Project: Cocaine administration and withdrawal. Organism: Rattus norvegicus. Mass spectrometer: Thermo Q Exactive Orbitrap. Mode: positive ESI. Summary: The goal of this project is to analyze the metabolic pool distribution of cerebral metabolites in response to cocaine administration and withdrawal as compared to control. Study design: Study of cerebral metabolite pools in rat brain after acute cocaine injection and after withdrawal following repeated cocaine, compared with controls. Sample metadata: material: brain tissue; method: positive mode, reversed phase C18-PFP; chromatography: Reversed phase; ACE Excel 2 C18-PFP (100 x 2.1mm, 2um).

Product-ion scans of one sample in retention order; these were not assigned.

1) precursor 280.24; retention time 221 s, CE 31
strong (>30%): 234.21
medium (5-30%): 207.20 235.20 236.20
weak (<5%): 219.22

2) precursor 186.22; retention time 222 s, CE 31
strong (>30%): 110.08 141.12 167.08 168.24 169.12
medium (5-30%): 111.05 123.21 126.15 139.12 140.18 142.15 143.10 149.10 150.30 151.12 153.06 154.07 157.11 158.08 170.10
weak (<5%): 125.08 129.11 138.04 155.17

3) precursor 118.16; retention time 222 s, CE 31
strong (>30%): 72.13

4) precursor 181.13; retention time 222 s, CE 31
strong (>30%): 133.18 134.14 148.99
medium (5-30%): 135.12 163.09
weak (<5%): 132.21 139.19 162.04

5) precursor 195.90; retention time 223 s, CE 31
strong (>30%): 163.99
medium (5-30%): 163.33 177.06 178.09
weak (<5%): 151.10 167.11 179.05

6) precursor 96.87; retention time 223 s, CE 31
strong (>30%): 55.12 79.12
medium (5-30%): 69.16 97.24

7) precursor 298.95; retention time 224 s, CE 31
strong (>30%): 150.23

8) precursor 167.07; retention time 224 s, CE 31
strong (>30%): 120.10 134.96 149.10 150.11
medium (5-30%): 107.14 121.21 123.12 124.16 125.12 134.32 138.11 139.16 148.03
weak (<5%): 105.09 109.18 111.20 136.07

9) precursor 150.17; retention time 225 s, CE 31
strong (>30%): 131.10 132.09
medium (5-30%): 122.23 123.11 130.12 133.13 150.17

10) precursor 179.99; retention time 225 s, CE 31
strong (>30%): 133.12 161.10 162.16 163.10
medium (5-30%): 59.13 119.10 121.11 132.06 134.13 151.06 152.16
weak (<5%): 135.07

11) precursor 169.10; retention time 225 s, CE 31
strong (>30%): 150.09 151.09
medium (5-30%): 123.16 137.01 141.15

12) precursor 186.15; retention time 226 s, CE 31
strong (>30%): 110.10 167.04 168.28 169.11
medium (5-30%): 111.18 123.14 126.16 138.19 139.17 140.23 141.15 143.16 149.13 151.07 153.12 154.11 157.09 158.11 170.12
weak (<5%): 107.21 120.07 125.11 144.18 155.27

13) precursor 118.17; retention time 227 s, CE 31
strong (>30%): 72.10

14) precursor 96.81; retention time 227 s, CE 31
strong (>30%): 55.19 69.07 79.14
medium (5-30%): 67.20 97.18

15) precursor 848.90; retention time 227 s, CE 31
strong (>30%): 633.33 642.04 690.19 698.84 707.21 767.58
medium (5-30%): 532.19 534.26 543.14 544.16 551.19 561.18 562.19 579.11 580.22 642.75 672.27 689.22 691.33 708.28 748.28 761.65 783.76 793.60 827.03 827.65 836.60 837.38

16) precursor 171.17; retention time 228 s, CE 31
strong (>30%): 89.07
medium (5-30%): 72.09
weak (<5%): 152.05 153.09

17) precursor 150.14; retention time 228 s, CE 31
strong (>30%): 123.12 131.08 132.09
medium (5-30%): 107.21 121.02 122.14 130.05 133.08 150.21

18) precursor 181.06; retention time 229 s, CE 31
strong (>30%): 133.18 134.12
medium (5-30%): 135.17 149.00 163.08
weak (<5%): 132.11 162.04

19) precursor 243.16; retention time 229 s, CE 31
strong (>30%): 172.11 198.08 200.08
medium (5-30%): 173.13 199.34 201.14 216.07 226.02 243.08
weak (<5%): 225.31 227.03

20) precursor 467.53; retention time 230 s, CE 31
strong (>30%): 450.30 458.70
medium (5-30%): 229.56 251.58 273.59 295.57 414.79
weak (<5%): 317.38 436.89

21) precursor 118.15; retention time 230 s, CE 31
strong (>30%): 72.09

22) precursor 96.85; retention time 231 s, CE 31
strong (>30%): 55.17 69.04 79.17
medium (5-30%): 69.71 97.18
weak (<5%): 66.99

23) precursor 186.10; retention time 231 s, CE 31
strong (>30%): 110.06 167.03 169.06
medium (5-30%): 111.12 123.11 125.06 126.15 138.00 139.12 140.15 141.19 143.01 149.21 151.12 153.04 154.08 157.06 158.13 168.18 170.00
weak (<5%): 95.06 129.03 142.02 150.29 155.09 186.14

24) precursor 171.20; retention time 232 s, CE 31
strong (>30%): 89.07
medium (5-30%): 72.12 152.07 153.18
weak (<5%): 125.15

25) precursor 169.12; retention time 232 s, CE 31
strong (>30%): 150.10 151.09
medium (5-30%): 137.00 141.14
weak (<5%): 123.23

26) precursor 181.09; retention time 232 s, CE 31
strong (>30%): 133.07 134.12
medium (5-30%): 135.10 148.97 163.06
weak (<5%): 162.05

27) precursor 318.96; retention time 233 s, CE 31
strong (>30%): 272.16 300.16 301.21
medium (5-30%): 135.19 150.18 167.28 168.28 169.32 177.14 188.23 213.16 221.34 228.38 231.16 259.21 260.23 263.27 271.39 273.28 274.39 275.16 285.91 288.26 290.23 298.29 299.13 302.48 319.21

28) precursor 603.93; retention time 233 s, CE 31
strong (>30%): 301.07 302.04 303.12
medium (5-30%): 304.19
weak (<5%): 271.25 435.41 490.03 587.47

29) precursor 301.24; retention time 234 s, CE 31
strong (>30%): 133.09 134.13
medium (5-30%): 271.20

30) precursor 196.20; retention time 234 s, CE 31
strong (>30%): 150.23
medium (5-30%): 163.88
weak (<5%): 149.23

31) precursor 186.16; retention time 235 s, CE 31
strong (>30%): 110.18 167.05 168.21 169.02
medium (5-30%): 111.16 123.19 126.17 138.22 139.09 140.13 141.16 143.11 149.16 151.12 153.00 154.10 157.11 158.12 169.98
weak (<5%): 125.05

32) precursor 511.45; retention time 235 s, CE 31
strong (>30%): 494.26
medium (5-30%): 221.07 229.59 251.62 273.58 295.67 317.63 339.55 458.87 480.84 502.80
weak (<5%): 177.09 199.12 207.57 243.03 265.04 309.03

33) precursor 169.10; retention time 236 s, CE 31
strong (>30%): 150.08 151.08
medium (5-30%): 123.11 136.93 141.14

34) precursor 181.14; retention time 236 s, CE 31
strong (>30%): 133.16 134.15 148.99
medium (5-30%): 135.12 163.08
weak (<5%): 132.34 162.08

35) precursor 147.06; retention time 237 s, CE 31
strong (>30%): 86.21 128.07 129.02
medium (5-30%): 85.22 87.14 100.17 101.06 102.06 103.11 105.14 115.12 118.04 119.15 130.14
weak (<5%): 99.29 104.17 114.43 116.03

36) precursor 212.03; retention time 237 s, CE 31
strong (>30%): 149.13 193.24 194.07 195.11
medium (5-30%): 105.15 127.12 150.13 151.18 152.17 165.07 166.09 167.08 167.99 169.06 175.18 177.09 179.06 180.08 181.12 182.08 183.08 184.13 185.13
weak (<5%): 111.14 135.10 137.21 153.16 169.99

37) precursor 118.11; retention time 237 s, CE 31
strong (>30%): 72.11

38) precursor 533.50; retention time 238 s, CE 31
strong (>30%): 516.36
medium (5-30%): 177.11 199.18 207.56 221.15 229.61 243.12 251.51 273.50 295.55 317.56 339.67 471.55 480.84 502.84 515.72 524.79
weak (<5%): 265.18 309.07 353.13 361.26 383.43 427.40 449.70 494.09

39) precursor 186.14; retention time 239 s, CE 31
strong (>30%): 83.13 110.12 129.11 167.09 168.27 169.06
medium (5-30%): 84.13 111.10 123.16 125.18 126.21 130.21 139.24 140.13 141.16 143.07 149.15 151.18 153.19 154.07 157.10 158.17 170.10
weak (<5%): 112.14 127.15 150.27 155.17 156.20

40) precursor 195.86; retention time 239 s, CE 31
strong (>30%): 164.00
medium (5-30%): 150.13 163.21 177.07 178.04
weak (<5%): 134.13 149.15 151.06

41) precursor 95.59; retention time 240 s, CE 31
strong (>30%): 67.18
medium (5-30%): 68.03 81.28 95.23
weak (<5%): 91.22

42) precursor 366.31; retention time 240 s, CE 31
strong (>30%): 320.28
medium (5-30%): 264.22 292.27 293.29 305.27 321.31 322.30

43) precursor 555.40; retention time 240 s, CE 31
strong (>30%): 538.30
medium (5-30%): 177.15 207.59 221.09 229.77 243.07 251.62 265.07 273.39 295.50 317.52 339.54 353.08 502.84 524.87
weak (<5%): 199.09 309.16 383.46 397.28 405.47 427.41 449.41 493.40 494.10 516.07

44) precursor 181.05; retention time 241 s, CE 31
strong (>30%): 133.16 134.15 148.96
medium (5-30%): 135.12 162.05 163.10
weak (<5%): 132.19

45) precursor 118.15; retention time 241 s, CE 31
strong (>30%): 72.11

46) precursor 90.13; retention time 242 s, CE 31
strong (>30%): 62.01 72.04
medium (5-30%): 57.11 61.25 73.00
weak (<5%): 60.20

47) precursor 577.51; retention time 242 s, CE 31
strong (>30%): 560.36
medium (5-30%): 177.02 207.60 221.15 229.81 251.59 265.09 273.45 295.54 309.15 317.52 339.45 353.01 427.27 515.40 516.27 524.93 546.73 547.44 559.55
weak (<5%): 199.16 229.21 242.99 383.86 397.09 471.34 493.57 502.81

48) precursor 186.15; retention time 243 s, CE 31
strong (>30%): 88.18 110.17 167.08 168.23 169.04
medium (5-30%): 111.12 123.24 126.19 139.16 140.15 141.13 143.08 149.13 151.15 153.06 153.97 157.08 158.08 170.04
weak (<5%): 125.17 138.27 142.12 150.37 155.04

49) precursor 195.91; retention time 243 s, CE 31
strong (>30%): 163.98
medium (5-30%): 150.11 163.28 177.12 178.04
weak (<5%): 134.16 151.04 179.12

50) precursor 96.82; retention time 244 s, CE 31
strong (>30%): 55.12 69.17 79.14
medium (5-30%): 68.33

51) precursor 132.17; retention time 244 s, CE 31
strong (>30%): 86.12
